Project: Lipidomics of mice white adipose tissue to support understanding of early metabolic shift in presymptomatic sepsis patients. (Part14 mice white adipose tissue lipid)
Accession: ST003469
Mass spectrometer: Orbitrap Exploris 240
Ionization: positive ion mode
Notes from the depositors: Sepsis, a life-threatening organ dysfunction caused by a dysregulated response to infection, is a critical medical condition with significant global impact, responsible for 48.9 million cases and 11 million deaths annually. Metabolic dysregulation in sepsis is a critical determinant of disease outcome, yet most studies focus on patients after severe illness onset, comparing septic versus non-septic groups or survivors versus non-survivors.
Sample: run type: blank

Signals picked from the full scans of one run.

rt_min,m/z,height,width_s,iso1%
13.30,911.522,2.7e5,7,-
13.30,879.152,2.5e5,7,-
13.31,852.251,8.0e5,6,-
13.31,759.563,7.8e5,12,-
13.31,764.574,7.8e5,62,46
13.31,723.532,7.5e5,68,-
13.31,839.618,7.4e5,9,46
13.31,777.574,7.4e5,7,-
13.31,795.473,6.7e5,3,-
13.31,774.071,6.7e5,7,-
13.31,817.604,6.5e5,13,82
13.31,801.468,6.3e5,8,-
13.31,806.970,5.5e5,10,-
13.31,779.242,5.4e5,7,106
13.31,624.236,5.3e5,12,-
13.31,819.481,5.3e5,5,-
13.31,828.985,5.2e5,5,-
13.31,771.013,5.2e5,4,-
13.31,927.689,5.1e5,10,-
13.31,826.609,5.0e5,11,93
13.31,825.230,4.9e5,9,-
13.31,753.222,4.9e5,10,-
13.31,865.137,4.7e5,8,121
13.31,804.970,4.6e5,8,-
13.31,939.099,4.4e5,7,-
13.31,830.863,4.4e5,5,-
13.31,782.355,4.3e5,5,-
13.31,801.340,4.3e5,6,-
13.31,799.466,4.2e5,9,-
13.31,730.538,4.0e5,12,-
13.31,772.681,4.0e5,7,-
13.31,872.640,4.0e5,4,-
13.31,859.506,3.9e5,5,-
13.31,771.124,3.9e5,3,-
13.31,813.976,3.8e5,8,100
13.31,825.481,3.8e5,7,-
13.31,815.600,3.7e5,16,-
13.31,858.250,3.6e5,9,-
13.31,894.659,3.6e5,14,-
13.31,751.665,3.4e5,3,-
13.31,764.780,3.3e5,8,-
13.31,832.361,3.2e5,5,-
13.31,771.568,3.2e5,7,114
13.31,883.398,3.1e5,5,-
13.31,844.869,3.0e5,7,97
13.31,852.502,3.0e5,6,-
13.31,939.501,2.7e5,10,-
13.31,940.687,2.6e5,9,-
13.32,806.595,8.8e5,6,58
13.32,830.610,7.8e5,10,-
13.32,792.333,6.3e5,10,-
13.32,777.460,6.2e5,4,-
13.32,800.255,6.2e5,3,-
13.32,806.719,6.2e5,3,-
13.32,754.779,5.6e5,4,-
13.32,793.696,5.5e5,6,-
13.32,859.631,5.5e5,10,-
13.32,801.710,5.5e5,12,-
13.32,759.671,5.4e5,7,-
13.32,828.735,5.4e5,5,-
13.32,811.599,5.3e5,11,-
13.32,784.022,5.3e5,6,-
13.32,801.093,5.1e5,5,135
13.32,779.019,5.0e5,7,-
13.32,835.618,4.8e5,14,-
13.32,739.552,4.8e5,64,-
13.32,777.684,4.7e5,7,-
13.32,795.364,4.7e5,7,-
13.32,859.756,4.6e5,7,-
13.32,861.507,4.6e5,6,-
13.32,848.998,4.5e5,5,-
13.32,788.705,4.4e5,9,-
13.32,1169.114,4.4e5,5,-
13.32,809.818,4.3e5,5,-
13.32,761.342,4.2e5,6,-
13.32,813.265,4.2e5,3,-
13.32,832.735,4.1e5,8,-
13.32,784.132,4.1e5,5,-
13.32,772.452,4.1e5,10,86
13.32,788.800,4.0e5,4,-
13.32,1169.363,4.0e5,5,-
13.32,839.494,4.0e5,6,-
13.32,787.245,3.9e5,9,-
13.32,822.716,3.8e5,8,-
13.32,865.011,3.8e5,5,-
13.32,763.118,3.8e5,5,-
13.32,863.507,3.6e5,7,-
13.32,805.149,3.5e5,3,-
13.32,965.712,3.3e5,12,-
13.32,203.086,3.3e5,26,-
13.32,797.028,3.2e5,6,-
13.32,863.138,3.2e5,12,-
13.32,811.487,3.1e5,6,-
13.32,844.620,3.0e5,15,-
13.32,761.119,3.0e5,5,181
13.32,1038.769,2.9e5,14,-
13.32,1169.616,2.7e5,8,-
13.32,866.762,2.6e5,4,-
13.33,202.078,1.4e6,29,-
13.33,788.581,8.7e5,8,-
13.33,819.603,7.2e5,10,-
13.33,848.625,6.6e5,7,-
13.33,846.625,6.2e5,12,-
13.33,834.114,6.0e5,7,97
13.33,776.017,6.0e5,3,-
13.33,845.120,5.7e5,6,-
13.33,814.100,5.7e5,6,-
13.33,821.486,5.6e5,3,-
13.33,950.703,5.5e5,6,-
13.33,796.698,5.4e5,8,-
13.33,783.910,5.3e5,8,-
13.33,844.997,5.0e5,5,-
13.33,869.645,4.9e5,14,-
13.33,792.138,4.9e5,6,-
13.33,761.227,4.8e5,5,-
13.33,819.725,4.6e5,10,-
13.33,808.263,4.4e5,3,-
13.33,962.316,4.3e5,5,-
13.33,1183.874,4.2e5,6,-
13.33,767.787,4.1e5,7,-
13.33,766.122,4.1e5,5,-
13.33,789.024,4.0e5,8,-
13.33,808.474,4.0e5,11,-
13.33,785.459,4.0e5,12,89
13.33,566.570,4.0e5,12,-
13.33,809.928,3.8e5,4,-
13.33,792.028,3.8e5,5,-
13.33,856.007,3.7e5,5,-
13.33,775.693,3.7e5,4,-
13.33,788.914,3.6e5,9,-
13.33,785.248,3.5e5,5,209
13.33,757.559,3.4e5,15,-
13.33,813.042,3.4e5,7,-
13.33,951.112,3.2e5,6,-
13.33,842.996,2.9e5,6,133
13.33,770.447,2.9e5,3,-
13.33,822.820,2.9e5,7,-
13.33,841.370,2.8e5,7,-
13.34,605.585,7.0e5,4,-
13.34,780.685,6.2e5,6,-
13.34,787.135,5.4e5,5,-
13.34,805.095,5.3e5,9,-
13.34,962.516,4.7e5,3,-
13.34,875.649,4.5e5,15,-
13.34,803.093,4.4e5,9,-
13.34,778.911,4.4e5,16,-
13.34,796.919,4.4e5,6,-
13.34,830.362,4.3e5,6,-
13.34,881.648,4.2e5,12,-
13.34,1184.127,4.1e5,4,-
13.34,787.024,3.9e5,7,-
13.34,811.707,3.6e5,3,78
13.34,848.511,3.5e5,7,-
13.34,838.616,3.3e5,8,-
13.34,791.587,3.2e5,8,140
13.34,816.155,3.2e5,4,-
13.34,1198.386,3.2e5,7,-
13.34,877.646,3.1e5,6,-
13.35,610.540,1.4e6,4,36
13.35,638.656,8.8e5,14,44
13.35,795.256,5.7e5,6,83
13.35,835.867,5.1e5,7,-
13.35,626.514,4.8e5,3,-
13.35,879.648,4.7e5,8,-
13.35,796.809,4.6e5,3,-
13.35,814.938,4.5e5,3,-
13.35,798.367,4.4e5,5,-
13.35,962.715,4.3e5,5,-
13.35,804.928,4.1e5,8,89
13.35,973.923,3.9e5,5,-
13.35,806.478,3.9e5,8,-
13.35,974.126,3.9e5,7,-
13.35,758.003,3.9e5,7,-
13.35,827.608,3.7e5,14,-
13.35,788.463,3.7e5,4,-
13.35,850.376,3.7e5,8,-
13.35,762.564,3.6e5,6,-
13.35,864.637,3.6e5,6,-
13.35,795.142,3.6e5,6,-
13.35,938.897,3.6e5,8,-
13.35,817.479,3.4e5,6,-
13.35,803.258,3.3e5,4,-
13.35,570.547,3.1e5,3,-
13.35,843.121,3.0e5,10,146
13.35,841.121,3.0e5,4,-
13.35,1082.302,2.4e5,6,-
13.36,565.567,7.5e5,14,-
13.36,814.604,6.7e5,5,-
13.36,824.279,6.4e5,6,-
13.36,777.237,5.5e5,16,-
13.36,824.610,4.6e5,9,-
13.36,857.633,4.5e5,13,-
13.36,775.573,4.5e5,9,-
13.36,985.732,4.3e5,8,-
13.36,815.728,4.3e5,3,-
13.36,985.531,4.2e5,5,-
13.36,808.151,4.1e5,5,-
13.36,834.287,3.9e5,4,-
13.36,852.128,3.9e5,6,-
13.36,837.493,3.6e5,4,-
13.36,866.637,3.5e5,6,-
13.36,610.625,3.3e5,62,-
13.36,812.820,3.3e5,4,-
13.36,793.473,3.2e5,8,-
13.36,803.148,3.0e5,6,-
13.36,885.025,3.0e5,4,-
13.36,1096.813,3.0e5,6,-
13.36,1212.896,2.8e5,8,-
13.36,1227.907,2.6e5,6,-
13.36,816.045,2.4e5,6,-
13.37,809.597,4.0e5,5,-
13.37,790.083,3.5e5,5,-
13.37,985.335,3.0e5,6,-
13.37,830.725,2.8e5,3,-
13.37,1227.655,2.8e5,6,-
13.37,986.136,2.8e5,5,-
13.37,817.725,2.6e5,5,-
13.37,814.779,2.6e5,6,-
13.37,799.805,2.5e5,3,-
13.38,1256.427,3.7e5,5,-
13.38,850.251,3.7e5,11,-
13.38,819.487,3.6e5,3,-
13.38,997.542,3.1e5,5,-
13.38,812.100,2.9e5,5,-
13.38,1009.151,2.7e5,5,-
13.38,1241.919,2.5e5,6,-
13.39,765.903,3.7e5,2,-
13.39,821.107,3.7e5,7,-
13.39,997.141,3.7e5,5,-
13.39,837.171,3.0e5,4,-
13.39,843.797,2.7e5,6,-
13.39,1031.765,2.6e5,7,-
13.39,997.745,2.5e5,6,-
13.41,1020.558,3.6e5,5,-
13.41,1009.351,3.2e5,3,-
13.41,833.615,3.0e5,8,-
13.41,746.556,2.8e5,5,-
13.41,1008.951,2.5e5,8,-
13.41,985.933,2.5e5,8,-
13.41,1140.345,2.4e5,5,-
13.42,368.425,5.4e5,27,29
13.42,1008.749,4.3e5,7,-
13.42,1020.759,3.4e5,5,-
13.42,853.301,3.2e5,5,-
13.42,1271.191,2.9e5,6,-
13.42,872.818,2.8e5,5,-
13.42,750.707,2.6e5,3,-
13.43,1270.941,4.0e5,5,-
13.43,1043.776,3.9e5,5,-
13.43,1032.165,3.6e5,5,-
13.43,1043.574,3.1e5,5,-
13.43,1020.358,3.0e5,6,-
13.43,882.323,3.0e5,5,60
13.43,1299.960,2.7e5,6,-
13.43,1285.700,2.6e5,5,-
13.43,1020.157,2.5e5,5,-
13.44,758.998,3.5e5,5,-
13.44,1031.966,3.2e5,5,-
13.44,1055.584,2.9e5,5,-
13.44,1055.183,2.8e5,5,-
13.44,862.975,2.8e5,5,-
13.44,1067.192,2.5e5,5,-
13.45,1066.792,3.6e5,3,-
13.45,901.840,3.3e5,5,-
13.45,1066.991,3.2e5,4,-
13.45,1055.383,3.0e5,5,-
13.45,1054.983,2.9e5,3,-
13.45,1078.602,2.8e5,6,-
13.45,882.492,2.7e5,6,-
13.45,1314.470,2.6e5,3,-
13.46,1090.009,3.1e5,4,-
13.46,1078.800,2.9e5,5,-
13.46,767.149,2.4e5,4,-
13.47,767.289,2.6e5,5,-
13.47,783.873,2.4e5,4,-
13.48,1090.209,3.3e5,5,-
13.49,1101.817,2.5e5,7,-
13.49,1102.218,2.4e5,5,-
13.50,569.434,3.8e5,14,-
13.50,1124.833,3.1e5,4,-
13.50,969.732,2.4e5,7,-
13.51,548.504,6.6e5,13,40
13.51,1148.053,2.5e5,3,-
13.51,959.881,2.5e5,5,115
13.53,1159.859,3.2e5,5,-
13.53,950.038,2.4e5,3,-
13.54,1159.657,3.3e5,2,-
13.56,1206.294,2.4e5,4,38
13.58,966.317,8.4e5,3,72
13.61,1146.326,3.4e6,3,112
13.61,1203.389,5.3e5,3,90
13.61,1202.389,3.9e5,3,-
13.61,938.270,2.5e5,3,-
13.66,758.222,1.7e6,4,72
13.66,814.284,2.4e5,4,76
13.77,722.528,1.3e6,66,-
13.77,684.203,3.0e5,74,-
13.78,663.454,2.5e6,64,-
13.78,746.326,5.9e5,4,37
13.79,681.484,7.4e5,64,-
13.86,708.512,2.1e6,64,49
13.90,698.256,5.7e5,6,63
13.93,537.535,2.4e5,54,-
13.94,1220.345,2.6e6,3,110
13.94,1276.409,3.3e5,3,114
13.95,680.480,1.5e6,64,-
13.95,685.436,1.1e6,60,-
13.96,702.413,2.4e5,51,-
13.97,1041.336,6.1e5,4,92
13.97,1040.336,5.2e5,4,-
14.04,593.598,4.6e5,8,40
14.05,664.457,1.2e6,64,-
14.05,686.440,5.1e5,56,-
14.06,666.687,5.0e5,9,47
14.11,701.409,4.6e5,59,-
14.12,665.461,3.0e5,64,-
14.15,736.543,1.2e7,64,51
14.16,832.240,1.6e6,4,70
14.22,1295.365,2.0e6,4,107
14.22,1294.364,1.6e6,4,-
14.22,1351.428,3.0e5,4,113
14.26,619.528,2.5e5,7,47
14.27,647.459,3.4e5,8,52
14.30,1115.356,4.6e5,3,100
14.30,1114.355,4.0e5,4,-
14.34,610.661,6.7e5,4,46
14.34,537.572,5.3e5,4,40
14.35,774.358,6.6e5,4,40
14.39,656.583,2.7e5,18,58
14.46,1368.383,1.2e6,4,117
14.46,1425.447,2.5e5,5,116
14.56,906.260,1.7e6,4,82
14.56,963.323,2.4e5,3,71
14.59,1188.374,3.2e5,4,94
14.68,1442.402,6.3e5,5,136
14.77,647.559,2.5e5,5,44
14.85,638.692,1.1e6,4,49
14.85,565.603,9.9e5,4,40
14.85,802.389,5.1e5,4,41
14.88,980.278,1.8e6,4,94
14.89,684.614,3.3e5,16,46
14.89,1036.341,2.7e5,3,93
14.93,772.685,1.9e7,6,52
14.93,699.596,1.6e7,5,46
14.93,721.578,1.1e7,6,45
14.93,737.546,3.1e6,23,44
14.93,744.654,2.0e6,6,52
14.93,732.617,1.2e6,5,47
14.93,800.716,6.4e5,6,57
14.93,753.546,3.6e5,7,62
14.93,1420.167,2.4e5,3,115
14.94,758.671,2.9e6,6,46
14.94,202.078,1.0e6,24,13
14.94,757.649,8.8e5,9,-
14.94,788.678,7.1e5,6,46
14.94,786.700,5.5e5,5,66
14.94,614.484,2.4e5,409,-
15.16,1054.297,1.6e6,3,102
15.17,1111.360,4.1e5,3,77
15.17,1110.361,3.4e5,4,-
15.17,1096.324,2.4e5,3,93
15.32,712.645,2.9e5,15,57
15.42,1128.316,1.4e6,3,102
15.42,1185.379,4.3e5,3,90
15.42,1184.379,3.6e5,3,-
15.42,1170.342,2.6e5,3,106
15.65,1202.335,1.2e6,4,113
15.65,1244.361,3.3e5,4,95
15.65,1258.397,3.1e5,4,120
15.70,740.676,3.2e5,9,46
15.84,1276.353,9.7e5,4,119
15.86,1332.416,2.8e5,4,132
15.90,721.553,1.7e6,9,44
15.91,700.628,6.7e6,9,51
15.91,705.583,6.5e6,10,47
15.91,756.690,6.5e6,9,56
15.91,742.676,2.0e6,10,53
15.91,728.659,1.7e6,9,53
15.91,683.601,1.0e6,10,51
15.91,741.653,5.6e5,8,-
15.91,726.643,2.7e5,6,57
15.98,898.770,5.0e5,9,54
15.98,903.726,3.0e5,10,56
15.99,954.833,2.6e5,10,69
16.04,1350.372,8.2e5,4,132
16.04,1407.436,3.7e5,4,103
16.04,1392.400,2.9e5,4,95
16.04,1406.435,2.5e5,4,-
16.05,824.770,2.7e5,7,61
16.06,768.708,4.6e5,7,57
16.17,898.785,2.9e5,6,60
16.22,1425.392,8.0e5,4,124
16.22,1424.391,5.5e5,4,-
16.22,782.723,4.0e5,9,57
16.31,926.802,2.6e5,9,68
16.35,849.722,5.8e5,3,-
16.35,913.895,4.6e5,4,-
16.35,919.730,2.5e5,4,-
16.36,829.798,4.4e7,4,56
16.36,885.861,2.3e7,4,60
